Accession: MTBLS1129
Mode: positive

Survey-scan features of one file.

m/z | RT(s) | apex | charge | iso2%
482.700 | 133 | 7.4e3 | 2 | -
646.319 | 133 | 3.5e3 | 2 | -
433.563 | 133 | 2.9e3 | 3 | -
445.870 | 133 | 2.8e3 | - | -
449.244 | 133 | 9.3e3 | 3 | -
432.701 | 133 | 8.6e3 | 2 | -
334.159 | 133 | 5.6e3 | 1 | -
298.041 | 133 | 4.3e3 | - | -
403.563 | 133 | 3.8e3 | 3 | -
446.262 | 133 | 9.0e3 | - | -
593.326 | 133 | 7.2e3 | - | -
316.142 | 133 | 6.1e3 | 2 | -
517.262 | 134 | 8.4e3 | - | -
384.185 | 134 | 7.0e3 | - | -
228.100 | 134 | 6.8e3 | - | -
126.989 | 134 | 4.0e3 | - | -
630.344 | 134 | 3.3e3 | - | -
472.755 | 134 | 7.9e3 | 2 | -
729.412 | 134 | 4.1e3 | - | -
485.358 | 134 | 8.6e3 | - | -
236.999 | 134 | 3.2e3 | - | -
427.216 | 134 | 2.7e3 | - | -
255.942 | 135 | 1.0e4 | - | -
415.262 | 135 | 3.3e3 | - | -
185.022 | 135 | 6.9e3 | - | -
380.208 | 135 | 5.6e3 | - | -
337.215 | 135 | 3.3e3 | - | -
480.259 | 135 | 2.7e3 | - | -
391.896 | 136 | 4.2e3 | 3 | -
586.339 | 136 | 3.9e3 | 2 | -
199.188 | 136 | 3.4e3 | - | -
316.052 | 136 | 3.3e3 | - | -
266.648 | 136 | 2.9e3 | - | -
154.004 | 136 | 2.8e3 | - | -
164.093 | 136 | 7.1e3 | - | -
368.710 | 136 | 3.5e3 | - | -
142.976 | 136 | 2.0e4 | - | -
112.978 | 136 | 1.0e4 | - | -
553.954 | 137 | 9.1e3 | 3 | -
176.554 | 137 | 4.4e3 | - | -
462.217 | 137 | 3.5e3 | - | -
415.715 | 137 | 3.1e3 | - | -
383.558 | 137 | 5.7e3 | 3 | -
523.881 | 137 | 4.2e3 | - | -
500.922 | 137 | 7.7e3 | 3 | -
523.682 | 137 | 5.8e3 | - | -
579.275 | 137 | 4.1e3 | 2 | -
523.480 | 137 | 3.8e3 | - | -
454.738 | 137 | 3.4e3 | - | -
292.598 | 137 | 3.1e3 | - | -
529.289 | 137 | 3.0e3 | 3 | -
654.098 | 137 | 2.7e3 | 2 | -
257.979 | 138 | 4.7e3 | - | -
340.684 | 138 | 3.8e3 | 2 | -
439.191 | 138 | 3.6e3 | - | -
136.062 | 138 | 1.2e4 | - | -
239.149 | 138 | 1.1e4 | - | -
636.798 | 138 | 5.1e3 | - | -
647.286 | 138 | 5.1e3 | 2 | -
277.103 | 138 | 4.0e3 | - | -
231.907 | 138 | 4.0e3 | - | -
424.251 | 138 | 2.8e3 | 3 | -
544.058 | 138 | 6.4e3 | - | -
320.078 | 138 | 4.6e3 | - | -
561.814 | 138 | 4.5e3 | - | -
561.569 | 138 | 4.3e3 | 2 | -
588.567 | 138 | 3.5e3 | 2 | -
515.940 | 138 | 3.2e3 | 3 | -
255.945 | 138 | 1.1e4 | - | -
477.255 | 138 | 7.7e3 | 3 | -
543.806 | 138 | 5.5e3 | - | -
375.187 | 138 | 4.8e3 | - | -
571.307 | 138 | 4.4e3 | - | -
330.199 | 138 | 4.4e3 | 1 | -
544.316 | 138 | 4.3e3 | - | -
230.141 | 138 | 4.0e3 | - | -
724.736 | 138 | 2.9e3 | 3 | -
571.059 | 139 | 4.6e3 | 2 | -
524.960 | 139 | 4.3e3 | - | -
453.576 | 139 | 3.5e3 | 3 | -
551.560 | 139 | 7.1e3 | - | -
393.971 | 139 | 6.2e3 | 2 | -
394.224 | 139 | 5.3e3 | - | -
569.318 | 139 | 5.1e3 | - | -
734.738 | 139 | 4.1e3 | 3 | -
569.067 | 139 | 3.9e3 | 2 | -
236.070 | 139 | 3.8e3 | - | -
236.999 | 139 | 3.4e3 | - | -
561.048 | 139 | 2.9e3 | - | -
89.507 | 139 | 2.8e3 | - | -
551.310 | 139 | 6.4e3 | 2 | -
239.966 | 139 | 5.3e3 | - | -
589.302 | 139 | 4.2e3 | 2 | -
334.136 | 139 | 2.7e3 | - | -
229.155 | 140 | 1.2e4 | - | -
346.220 | 140 | 9.3e3 | - | -
434.568 | 140 | 3.9e3 | 3 | -
166.124 | 140 | 3.1e3 | - | -
447.991 | 140 | 2.7e3 | 2 | -
302.197 | 140 | 2.7e3 | - | -
